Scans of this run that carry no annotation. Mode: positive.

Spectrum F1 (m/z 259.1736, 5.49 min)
(110.9743, 92), (174.0338, 92), (198.1669, 70), (204.2159, 38), (221.1117, 100), (237.1196, 100), (246.1210, 74), (257.2430, 68)

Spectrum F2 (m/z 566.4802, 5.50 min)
(153.0584, 40), (165.1275, 33), (173.0795, 36), (239.1803, 34), (243.1236, 32), (251.1354, 34), (300.2895, 37), (335.2003, 46), (337.1013, 31), (339.1119, 40), (349.1181, 38), (351.2557, 40), (364.2260, 37), (367.2097, 31), (396.1740, 31), (407.1619, 40), (411.2560, 40), (421.0969, 37), (439.2363, 38), (477.3362, 33), (509.2039, 39), (510.6870, 38), (524.2906, 42), (557.3024, 37), (560.3179, 31), (563.3003, 42), (563.3450, 100), (564.3564, 40)

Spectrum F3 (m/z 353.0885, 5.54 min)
(124.8593, 38), (125.0996, 35), (129.8947, 33), (166.8273, 21), (169.0089, 27), (187.9097, 28), (233.1038, 33), (236.9112, 36), (237.2268, 39), (248.7881, 27), (249.1398, 20), (256.0091, 37), (279.1724, 22), (279.2256, 27), (303.1932, 37), (311.1249, 68), (312.1308, 30), (313.1213, 40), (313.1882, 30), (314.1857, 28), (315.1989, 27), (315.9979, 20), (320.2608, 30), (321.1732, 24), (337.2730, 34), (346.7052, 36), (351.2157, 59), (351.2863, 100)

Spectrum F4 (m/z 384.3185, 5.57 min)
(107.0844, 73), (111.0393, 41), (141.0665, 42), (158.1122, 49), (195.1834, 41), (230.1689, 59), (262.1173, 53), (263.0590, 49), (268.2715, 49), (273.2029, 60), (274.0686, 40), (282.2809, 100), (304.2024, 58), (305.1112, 66), (323.1183, 88), (323.2152, 75), (325.2264, 44), (327.1028, 56), (342.3354, 50), (343.0611, 40), (343.1335, 79), (364.1461, 59), (365.2331, 49), (368.2514, 44), (378.2553, 68), (382.1512, 47), (382.2329, 46), (382.2987, 41)

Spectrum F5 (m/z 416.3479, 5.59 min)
(107.0876, 55), (119.0913, 54), (136.0861, 50), (140.9153, 66), (149.1371, 72), (155.1112, 46), (171.1162, 51), (173.1397, 47), (177.1111, 76), (209.1194, 43), (222.9739, 46), (282.2733, 64), (290.8434, 53), (291.1251, 74), (332.1612, 54), (337.1012, 76), (343.1349, 55), (355.1190, 59), (356.1886, 49), (357.1508, 53), (359.1343, 92), (370.1902, 64), (374.1792, 49), (414.1668, 42), (414.2883, 45), (414.3167, 54), (414.3627, 100), (414.4260, 57)

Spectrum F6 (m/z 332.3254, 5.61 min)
(75.9997, 52), (80.8778, 10), (124.9594, 21), (191.1067, 65), (193.1562, 56), (201.1390, 38), (222.1455, 60), (224.7843, 60), (228.0573, 51), (248.0447, 45), (248.1450, 60), (257.1726, 39), (268.0727, 36), (269.1914, 51), (280.2640, 14), (285.1862, 61), (287.0545, 41), (293.1932, 54), (296.2882, 63), (297.2965, 42), (314.0868, 32), (314.3079, 100), (314.6831, 20), (315.2977, 39), (330.2199, 49), (330.2993, 41)

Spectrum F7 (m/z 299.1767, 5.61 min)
(75.0054, 58), (115.0594, 42), (118.9361, 40), (120.0848, 39), (141.0948, 44), (159.0118, 25), (164.0959, 31), (182.1170, 40), (191.0077, 36), (199.0558, 42), (229.1133, 42), (233.2010, 28), (234.1227, 32), (237.2236, 28), (239.2048, 42), (240.2401, 48), (242.1625, 41), (247.2461, 54), (248.9670, 34), (257.2496, 54), (258.1789, 39), (279.2488, 56), (281.1610, 37), (282.2791, 100), (283.0964, 35), (283.2873, 32), (284.2896, 29), (297.1662, 30)

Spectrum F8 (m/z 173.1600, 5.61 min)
(111.9744, 100), (130.0103, 89), (132.0080, 100), (159.0745, 70)

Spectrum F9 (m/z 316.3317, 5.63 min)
(111.1147, 52), (122.0247, 67), (149.0548, 100), (150.8773, 46), (178.9777, 49), (207.0328, 62), (214.0664, 53), (224.0657, 40), (226.0421, 46), (234.0252, 43), (234.0496, 51), (241.1539, 56), (243.0489, 43), (259.2767, 49), (277.1410, 48), (280.2673, 56), (281.0474, 54), (281.2643, 51), (284.7494, 49), (286.1481, 52), (291.0808, 53), (295.2070, 58), (296.2932, 57), (299.1582, 43), (314.3415, 75)

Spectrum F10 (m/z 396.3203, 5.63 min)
(130.9696, 65), (131.0015, 63), (142.0467, 46), (144.0651, 70), (147.1146, 48), (156.0544, 77), (158.1096, 41), (191.0984, 45), (207.1469, 77), (209.1538, 46), (223.0807, 58), (227.1025, 63), (242.1252, 65), (246.9832, 61), (275.9331, 49), (295.2275, 46), (298.1583, 77), (329.1754, 63), (337.1123, 93), (338.3298, 46), (350.2676, 52), (353.1676, 82), (370.1593, 79), (377.2765, 72), (379.3086, 76), (390.2189, 63), (394.2592, 100), (394.3137, 83)

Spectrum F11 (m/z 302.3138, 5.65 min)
(101.0914, 14), (119.0902, 17), (123.1131, 18), (139.1443, 19), (171.1135, 10), (188.7890, 16), (192.0101, 12), (211.9606, 11), (222.1039, 17), (223.1372, 12), (227.1805, 13), (238.9585, 13), (240.2770, 11), (248.1355, 17), (254.2829, 51), (261.1033, 16), (263.8955, 12), (266.2968, 12), (267.2846, 18), (282.1796, 17), (282.2793, 18), (284.2941, 100), (285.1996, 9), (285.2993, 42), (286.2981, 16), (299.2211, 13), (300.2340, 14), (300.2616, 10)

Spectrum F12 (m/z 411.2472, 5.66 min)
(105.0655, 90), (108.0834, 79), (116.0713, 100), (133.0963, 56), (171.1812, 91), (177.1242, 68), (183.1363, 51), (191.0434, 72), (199.1709, 81), (206.9607, 47), (226.9316, 81), (229.0048, 63), (237.1500, 67), (269.0901, 74), (282.2665, 60), (293.1284, 70), (300.1858, 65), (332.1610, 72), (333.2209, 68), (337.0097, 77), (357.2897, 56), (369.2028, 53), (376.3147, 70), (377.1606, 75), (378.1545, 61), (393.2084, 88), (409.2004, 61), (409.2523, 49)

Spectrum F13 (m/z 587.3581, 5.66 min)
(109.1100, 43), (121.0637, 54), (181.1032, 53), (188.1115, 42), (215.0721, 45), (223.0718, 44), (227.1295, 39), (228.2075, 39), (264.1930, 43), (265.0638, 44), (276.7006, 39), (343.1642, 41), (347.1387, 47), (371.2360, 44), (385.2072, 41), (398.2401, 52), (399.2364, 100), (415.2283, 64), (432.2693, 40), (453.2641, 45), (497.3016, 41), (512.3248, 42), (540.3415, 41), (553.3227, 42), (569.3270, 74), (584.3428, 61), (584.6423, 53), (585.2979, 80)

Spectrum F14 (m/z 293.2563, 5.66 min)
(96.0866, 17), (102.0863, 16), (116.0713, 15), (128.1067, 14), (142.1235, 30), (158.1171, 13), (160.1338, 100), (161.1396, 18), (195.0721, 12), (207.0438, 14), (212.9788, 12), (222.8876, 16), (223.2354, 19), (231.1571, 13), (264.1413, 10), (266.3322, 5), (268.9890, 15), (274.2155, 18), (275.0742, 10), (275.1007, 15), (275.2129, 13), (278.1093, 14), (285.1156, 12), (291.1521, 13), (291.1874, 14), (291.2393, 14)

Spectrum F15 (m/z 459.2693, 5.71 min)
(199.1672, 100), (200.1721, 17), (237.0889, 18), (245.2226, 17), (261.1292, 21), (276.1581, 18), (285.1797, 19), (293.1967, 20), (309.1896, 17), (328.6812, 18), (337.1194, 38), (338.1031, 17), (349.1961, 19), (350.2232, 18), (351.2034, 16), (355.1265, 16), (356.1306, 18), (373.1406, 19), (411.6879, 21), (414.1609, 19), (415.2894, 16), (426.7430, 18), (437.1708, 21), (448.2507, 17), (448.7773, 19), (456.2425, 17), (456.3625, 17), (457.2740, 53)

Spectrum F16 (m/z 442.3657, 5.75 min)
(95.0826, 49), (136.0605, 59), (153.0927, 51), (175.2012, 51), (179.1081, 52), (191.1478, 44), (199.1652, 54), (225.0079, 44), (227.0576, 43), (269.2533, 61), (277.2171, 49), (278.1755, 44), (281.2142, 44), (302.2096, 54), (304.1639, 44), (311.2293, 48), (327.1565, 47), (335.1343, 46), (373.1402, 58), (382.9527, 46), (383.2721, 46), (390.1559, 58), (405.2642, 45), (436.7036, 49), (439.2613, 57), (439.7569, 100), (440.2373, 92), (440.2650, 52)

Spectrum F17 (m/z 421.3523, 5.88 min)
(126.0540, 51), (149.0278, 79), (170.0635, 51), (192.1287, 81), (223.1492, 58), (227.0156, 68), (232.9245, 58), (273.1798, 49), (273.2916, 63), (279.1724, 79), (290.1581, 63), (296.2993, 100), (298.9975, 49), (303.0164, 68), (313.1564, 70), (318.2796, 70), (336.1773, 65), (346.6829, 100), (369.1379, 65), (377.1723, 70), (377.3501, 75), (385.8989, 51), (401.2761, 51), (402.3053, 67), (405.2204, 58), (415.4880, 68), (416.7912, 51), (418.1574, 51)

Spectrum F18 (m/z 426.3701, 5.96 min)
(99.8786, 38), (104.0441, 38), (105.0676, 50), (107.0865, 44), (109.1028, 53), (112.0334, 38), (112.0861, 51), (113.0955, 39), (141.1232, 47), (161.9742, 44), (182.0983, 48), (195.1445, 44), (219.0804, 42), (227.0757, 38), (247.1554, 42), (253.2147, 50), (259.2064, 45), (270.0346, 43), (270.1818, 39), (307.2616, 100), (308.3034, 46), (309.2911, 43), (357.1474, 44), (404.0956, 46), (406.1826, 48), (408.1985, 49), (424.3416, 74), (424.7392, 45)

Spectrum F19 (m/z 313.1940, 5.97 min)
(109.0643, 30), (132.8646, 8), (133.0826, 70), (159.1051, 85), (161.0990, 62), (182.9668, 66), (187.9533, 10), (194.0451, 59), (201.0488, 70), (223.0571, 62), (227.0667, 57), (265.0025, 61), (277.1511, 64), (280.3108, 74), (298.0314, 75), (298.3198, 100)

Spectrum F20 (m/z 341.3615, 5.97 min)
(175.0171, 28), (227.1296, 67), (229.0773, 78), (241.1510, 70), (255.2392, 74), (293.8138, 82), (296.2963, 63), (325.2402, 100), (339.2091, 65)

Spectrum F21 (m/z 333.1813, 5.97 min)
(135.1244, 18), (148.0165, 11), (151.1122, 11), (251.0880, 19), (253.2152, 100), (254.2228, 19), (265.1483, 13), (271.2164, 28), (300.1411, 17), (314.1963, 19), (323.1843, 6), (329.7536, 10), (331.1138, 9), (331.1855, 28), (331.3381, 25)

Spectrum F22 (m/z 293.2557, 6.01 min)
(142.1322, 8), (153.9361, 6), (157.0006, 12), (158.1247, 10), (160.1324, 100), (161.0864, 2), (161.1091, 9), (161.1344, 9), (162.1439, 10), (169.1564, 11), (261.0777, 7), (273.2236, 11), (277.1478, 9), (277.1743, 7), (283.0061, 8)

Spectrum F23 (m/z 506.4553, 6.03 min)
(102.0915, 77), (111.0434, 92), (122.0797, 81), (145.0126, 64), (157.8970, 86), (177.9144, 67), (205.8771, 62), (227.2075, 75), (243.2227, 59), (247.1741, 66), (249.1114, 75), (250.8924, 70), (287.1725, 72), (309.2105, 62), (312.3223, 84), (337.2664, 72), (340.2874, 64), (350.1970, 66), (356.3500, 70), (401.1963, 75), (422.8258, 100), (425.6869, 61), (447.1984, 77), (449.7965, 72), (477.3445, 86), (496.2593, 66), (497.5458, 66), (500.7025, 72)

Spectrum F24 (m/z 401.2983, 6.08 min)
(132.8988, 16), (164.0677, 18), (174.1150, 18), (191.0323, 17), (194.1281, 16), (198.1806, 20), (233.2008, 15), (236.2345, 15), (241.1043, 20), (283.2637, 100), (284.2702, 25), (295.9527, 20), (296.2968, 51), (297.2967, 17), (297.3306, 17), (309.2943, 15), (309.9841, 16), (332.1427, 18), (337.9198, 16), (351.1843, 16), (353.2310, 20), (375.0454, 18), (379.8745, 17), (382.3610, 18), (390.1205, 20), (399.2352, 24), (399.2770, 17), (399.3530, 17)

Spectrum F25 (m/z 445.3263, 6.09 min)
(133.1031, 65), (144.0292, 68), (201.1642, 73), (207.1324, 61), (228.1683, 61), (237.1499, 65), (255.2802, 100), (281.8185, 63), (310.3152, 74), (329.1464, 63), (334.0132, 76), (338.3333, 74), (344.6513, 89), (351.7066, 87), (357.1482, 73), (358.1507, 82), (359.1502, 63), (362.2419, 61), (365.1448, 68), (383.2721, 74), (384.3247, 94), (412.9037, 85), (422.1669, 95), (426.3069, 68), (429.0684, 73), (437.8895, 65), (443.2739, 61), (443.3300, 89)

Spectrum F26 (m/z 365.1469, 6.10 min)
(134.9994, 63), (166.8245, 58), (175.1301, 72), (179.1268, 47), (191.1038, 72), (207.1411, 87), (234.2475, 28), (237.1193, 100), (239.2077, 57), (252.1105, 62), (254.9179, 68), (255.1721, 47), (263.9666, 40), (297.8525, 60), (306.2151, 85), (321.2143, 63), (321.2407, 58), (327.1933, 60), (331.1968, 63), (337.2617, 68), (342.1657, 37), (361.3410, 60), (363.2198, 52)

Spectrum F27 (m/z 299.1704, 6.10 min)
(95.0885, 100), (121.0987, 61), (130.9605, 61), (139.1090, 100), (193.9923, 74), (225.2558, 63), (233.0672, 46), (239.2446, 74), (240.2522, 49), (258.2474, 61), (266.1665, 74), (281.1608, 96), (285.8216, 18), (295.9733, 33), (297.0562, 70)

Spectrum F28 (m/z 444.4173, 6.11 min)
(103.0941, 62), (108.0896, 87), (141.1657, 68), (160.1203, 65), (203.0967, 62), (255.9724, 66), (268.0204, 72), (271.2195, 66), (278.7135, 93), (283.2605, 91), (295.3232, 56), (309.2733, 81), (338.3459, 100), (339.3591, 74), (352.1323, 59), (369.1415, 63), (383.2781, 57), (383.3813, 66), (387.9813, 57), (388.1219, 65), (407.3019, 78), (407.8885, 63), (412.9846, 57), (422.8992, 68), (426.2535, 72), (427.3389, 62), (431.8141, 56), (442.2397, 66)

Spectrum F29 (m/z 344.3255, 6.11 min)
(105.0328, 74), (106.0920, 72), (141.1444, 47), (163.0798, 100), (185.0885, 76), (223.0212, 66), (225.1841, 53), (261.2608, 52), (273.0612, 48), (282.2860, 69), (283.2636, 72), (284.2693, 28), (305.2095, 59), (309.2943, 84), (328.2228, 60), (335.1781, 69), (336.6772, 71), (342.2704, 71)

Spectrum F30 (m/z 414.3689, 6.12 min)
(112.0417, 57), (118.1581, 45), (121.0286, 41), (124.0267, 40), (141.0923, 54), (145.1060, 34), (149.1321, 42), (157.0852, 55), (186.0997, 39), (196.1770, 36), (247.1645, 38), (256.1808, 40), (279.2486, 43), (281.2462, 53), (295.2628, 99), (296.2687, 47), (307.2502, 45), (323.1696, 49), (327.1493, 36), (333.1408, 41), (337.0972, 42), (349.1064, 52), (360.8153, 49), (373.1209, 41), (386.2114, 35), (399.3287, 48), (412.2408, 62), (412.3400, 100)

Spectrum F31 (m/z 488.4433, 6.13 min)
(123.1174, 100), (147.1194, 45), (152.9647, 60), (168.0967, 45), (201.1671, 72), (220.9546, 61), (222.9529, 55), (222.9796, 57), (243.1977, 59), (278.1423, 48), (291.0195, 63), (293.0498, 46), (319.0649, 49), (338.3443, 46), (355.1486, 55), (357.1504, 45), (365.1438, 51), (375.6700, 62), (394.7408, 48), (402.1613, 49), (404.8476, 48), (418.3402, 45), (435.2782, 57), (450.3198, 47), (477.7922, 60), (478.2534, 55), (482.7509, 47), (486.4133, 48)

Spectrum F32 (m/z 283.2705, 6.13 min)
(141.8711, 88), (151.0191, 78), (167.0688, 71), (176.1487, 100), (211.9460, 51), (217.1990, 49), (222.9350, 76), (225.2229, 58), (240.9900, 63), (251.1665, 41), (263.2460, 83), (264.1573, 75), (266.2541, 53), (267.0280, 63), (267.1023, 58), (271.2194, 10), (281.1273, 86), (281.3076, 70)

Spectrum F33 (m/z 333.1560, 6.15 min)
(94.0492, 76), (119.0662, 76), (136.1138, 56), (137.1350, 73), (156.9655, 49), (160.1152, 49), (162.0094, 100), (218.1003, 36), (257.2745, 24), (262.7102, 92), (263.8307, 36), (266.1502, 46), (271.2292, 76), (272.2593, 49), (289.1350, 83), (311.0993, 81), (313.1948, 58), (313.3216, 49), (329.9520, 51), (331.1098, 90)

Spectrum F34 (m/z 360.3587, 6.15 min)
(120.0694, 51), (123.1240, 43), (132.0124, 56), (161.1316, 33), (165.0863, 33), (183.1442, 36), (205.1210, 33), (213.0397, 28), (232.0777, 19), (249.1269, 32), (277.0911, 23), (283.2695, 32), (283.2760, 25), (301.2208, 22), (324.3369, 24), (325.3232, 33), (328.1975, 34), (333.1407, 28), (336.0858, 4), (339.1830, 25), (342.3370, 100), (343.3225, 31), (353.9157, 28), (358.3377, 41)

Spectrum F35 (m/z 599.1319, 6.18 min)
(107.0864, 63), (193.0620, 49), (207.0465, 49), (227.1292, 49), (227.2021, 76), (233.0732, 49), (297.0356, 65), (315.1632, 52), (325.2192, 70), (365.2251, 52), (393.1648, 51), (393.2201, 51), (399.1975, 58), (426.4384, 63), (477.7444, 57), (482.2089, 80), (487.1729, 51), (510.7447, 49), (539.8187, 72), (577.1171, 52), (578.1472, 67), (579.2944, 58), (582.3255, 51), (582.4023, 73), (596.3901, 89), (597.2812, 58), (597.3475, 100), (597.4022, 58)

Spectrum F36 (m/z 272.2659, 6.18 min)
(86.9826, 33), (131.0561, 42), (135.1011, 40), (140.1133, 40), (171.0848, 43), (183.0823, 10), (207.2098, 32), (217.1873, 48), (218.9951, 36), (219.1980, 36), (219.7670, 35), (228.9776, 26), (237.2296, 22), (247.0644, 29), (253.2113, 52), (255.2293, 74), (256.2314, 35), (258.1595, 31), (259.1997, 23), (264.1638, 10), (270.3152, 100)

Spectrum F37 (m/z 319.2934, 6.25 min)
(107.0658, 18), (109.0767, 23), (133.0848, 22), (141.0971, 24), (151.0968, 56), (160.1303, 24), (256.1681, 18), (256.2700, 16), (263.2330, 16), (277.1806, 21), (278.0759, 22), (283.0794, 21), (293.2202, 28), (303.2240, 24), (317.2071, 100)

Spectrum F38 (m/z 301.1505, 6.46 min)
(104.8881, 74), (133.0962, 93), (155.9648, 61), (172.1145, 39), (181.1541, 44), (211.2050, 70), (227.0574, 68), (230.1083, 100), (243.0736, 39), (245.0773, 20), (246.0832, 68), (253.1321, 68), (258.2554, 80), (277.8802, 74), (281.1774, 78), (285.2432, 43)

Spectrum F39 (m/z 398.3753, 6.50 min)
(90.0910, 19), (93.0714, 23), (97.1154, 15), (111.1168, 20), (133.0641, 16), (135.1197, 17), (136.0837, 16), (143.8359, 23), (153.0706, 21), (164.0728, 15), (190.1394, 15), (199.1119, 14), (214.7862, 16), (219.0301, 13), (286.7038, 18), (293.7828, 15), (296.2945, 19), (309.2813, 100), (310.2866, 16), (310.3001, 22), (345.7199, 18), (347.3388, 13), (367.0568, 23), (379.3047, 14), (381.2917, 19), (382.3650, 14), (395.8607, 15), (396.3360, 17)

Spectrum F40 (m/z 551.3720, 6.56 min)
(91.0606, 42), (112.0480, 37), (125.0548, 40), (155.1035, 45), (183.1037, 37), (199.0977, 40), (215.0806, 50), (259.1175, 41), (283.2666, 48), (310.0330, 38), (325.3230, 37), (341.2163, 48), (342.8578, 37), (345.2424, 42), (381.1786, 40), (457.1911, 40), (465.2421, 100), (466.2487, 67), (479.2537, 65), (482.0556, 46), (510.4340, 42), (525.1738, 38), (527.3332, 37), (528.5038, 49), (548.7856, 37), (549.3484, 45), (549.3872, 70), (549.8434, 45)

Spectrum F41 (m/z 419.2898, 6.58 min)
(121.1030, 23), (137.8747, 20), (176.0292, 24), (229.7823, 17), (240.1380, 20), (275.2589, 16), (283.2621, 39), (284.2672, 43), (285.2767, 25), (304.2852, 18), (307.7037, 18), (310.3240, 18), (313.2018, 21), (315.2231, 17), (322.1757, 17), (329.0416, 15), (333.1665, 21), (360.9702, 25), (380.2546, 16), (382.3141, 16), (392.3049, 18), (399.3286, 24), (416.3073, 17), (416.3753, 65), (417.0995, 18), (417.2499, 17), (417.2930, 19), (417.3763, 100)

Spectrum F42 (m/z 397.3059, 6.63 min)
(99.0429, 16), (107.0864, 17), (121.0604, 15), (133.0938, 15), (140.0800, 19), (141.0923, 18), (150.0765, 18), (170.1152, 18), (193.0260, 13), (201.1218, 14), (229.9211, 14), (257.2297, 18), (270.2828, 15), (271.1534, 100), (309.2781, 91), (310.3121, 16), (311.3062, 29), (325.1724, 18), (337.2505, 17), (339.2159, 14), (351.0984, 16), (355.2985, 14), (378.2587, 13), (379.3160, 14), (381.2603, 17), (394.3968, 14), (395.2587, 13), (397.3006, 28)

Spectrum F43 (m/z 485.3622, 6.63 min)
(120.9914, 65), (177.1120, 59), (188.0950, 59), (203.1448, 60), (221.1468, 70), (226.0688, 51), (233.0792, 63), (266.1696, 61), (271.1898, 55), (278.2252, 53), (285.1725, 52), (289.1620, 58), (301.2215, 63), (309.1752, 64), (317.2509, 63), (323.2375, 49), (359.2110, 100), (360.2150, 55), (365.1527, 51), (407.1863, 52), (439.6861, 63), (446.2830, 65), (446.8044, 51), (451.3464, 55), (453.2803, 59), (482.7989, 57), (483.2875, 72), (483.3596, 52)

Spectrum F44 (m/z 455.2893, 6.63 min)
(102.0661, 10), (111.1104, 12), (122.0686, 13), (133.0916, 12), (143.0706, 16), (144.0745, 11), (149.1345, 12), (188.1004, 11), (213.2198, 11), (221.1409, 19), (232.1322, 11), (245.1287, 10), (257.2489, 10), (265.1608, 11), (273.8113, 12), (293.2133, 11), (307.1734, 11), (315.1854, 12), (333.1892, 11), (339.1573, 11), (395.2272, 10), (408.1215, 13), (413.1946, 11), (422.3017, 11), (448.1642, 10), (452.2770, 14), (453.2924, 100), (453.3926, 13)

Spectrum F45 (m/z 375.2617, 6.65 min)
(100.1152, 22), (106.0858, 38), (111.1146, 38), (135.0456, 31), (147.0711, 44), (188.8353, 25), (209.0500, 34), (256.2317, 27), (262.0107, 29), (283.2635, 33), (290.1781, 26), (297.1212, 32), (308.2520, 26), (310.0296, 26), (311.1940, 36), (312.3114, 35), (329.1824, 29), (334.2203, 44), (336.2097, 35), (358.4188, 12), (369.9446, 37), (371.8725, 41), (371.9032, 14), (372.3506, 62), (373.1976, 39), (373.2643, 24), (373.3015, 25), (373.3536, 100)

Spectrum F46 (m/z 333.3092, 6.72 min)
(115.9555, 51), (119.0836, 64), (137.0605, 52), (145.0149, 81), (149.1297, 48), (153.1321, 72), (153.8891, 42), (189.0351, 64), (201.1643, 72), (215.1888, 57), (234.1652, 75), (254.0258, 72), (291.1452, 30), (310.7731, 7), (315.2127, 64), (331.0918, 58), (331.2195, 100), (333.3116, 22)

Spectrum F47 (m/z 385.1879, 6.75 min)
(133.0801, 52), (135.0040, 46), (175.1538, 35), (193.2059, 49), (205.9941, 50), (207.0494, 42), (236.0234, 31), (268.7832, 60), (275.1170, 46), (283.2636, 53), (289.0335, 30), (297.2654, 30), (308.3745, 46), (324.3298, 42), (327.0737, 44), (341.2112, 79), (342.2104, 85), (342.2559, 41), (343.2156, 40), (359.2294, 39), (360.2183, 30), (367.3770, 39), (381.0157, 23), (382.3921, 23), (383.1806, 100), (383.2760, 30), (383.4046, 29)

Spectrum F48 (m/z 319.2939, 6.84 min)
(105.1144, 47), (127.1511, 41), (133.0893, 39), (151.0988, 100), (152.0995, 31), (160.1353, 87), (169.1925, 33), (182.8750, 37), (187.1246, 30), (192.1451, 37), (201.1388, 35), (213.2314, 38), (237.8215, 47), (258.1499, 29), (264.0570, 4), (296.2095, 32), (317.1766, 34), (317.2105, 34), (317.7227, 59)

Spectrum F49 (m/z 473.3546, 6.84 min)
(107.0864, 97), (116.1077, 80), (125.1351, 81), (184.0044, 69), (192.8851, 76), (240.1751, 81), (248.7219, 93), (249.0798, 63), (254.1400, 71), (255.1435, 80), (255.2296, 100), (270.9736, 76), (289.7177, 73), (313.2688, 68), (327.1816, 66), (340.8233, 69), (342.7328, 80), (347.1681, 78), (352.1621, 66), (354.9873, 88), (451.9301, 83), (452.2560, 81), (452.4930, 75), (458.0896, 93), (470.2315, 90), (470.3999, 71), (471.2969, 86), (471.4579, 69)

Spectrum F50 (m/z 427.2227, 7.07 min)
(121.0964, 32), (129.8695, 24), (135.0895, 31), (142.0963, 31), (142.9421, 34), (149.1320, 29), (151.1022, 27), (217.0317, 25), (275.1631, 31), (303.2412, 29), (309.2747, 29), (311.2326, 29), (311.2940, 100), (323.2589, 37), (324.3259, 55), (342.1066, 29), (353.6985, 24), (369.2330, 27), (375.2187, 29), (381.3574, 35), (384.1724, 33), (385.1559, 25), (393.2790, 35), (408.3506, 35), (409.3622, 25), (425.2174, 46), (425.2852, 33), (425.3659, 24)

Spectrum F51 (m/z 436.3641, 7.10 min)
(142.1672, 68), (147.9896, 100), (177.9885, 30), (179.1586, 83), (197.8752, 26), (217.1930, 77), (239.1459, 60), (256.2284, 66), (259.2348, 70), (302.2751, 70), (316.7477, 26), (322.1363, 34), (329.1895, 89), (333.1333, 40), (358.3057, 58), (359.2933, 68), (372.2332, 62), (377.2220, 77), (383.1705, 94), (390.1399, 79), (397.7473, 62), (408.2259, 85), (417.2173, 60), (421.3370, 66), (431.3921, 47), (433.3701, 94), (434.2907, 83), (434.3733, 85)

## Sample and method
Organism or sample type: Homo sapiens
Acquired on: maXis
Preparation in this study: Moist swabs (50% ethanol), extracted in ethanol-water (1:1); reverse-phase C18 LC, ESI positive, Bruker maXis Impact MS/MS.
Clinical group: healthy
Material: skin swab
Extract: ethanol-water (1:1)
Method: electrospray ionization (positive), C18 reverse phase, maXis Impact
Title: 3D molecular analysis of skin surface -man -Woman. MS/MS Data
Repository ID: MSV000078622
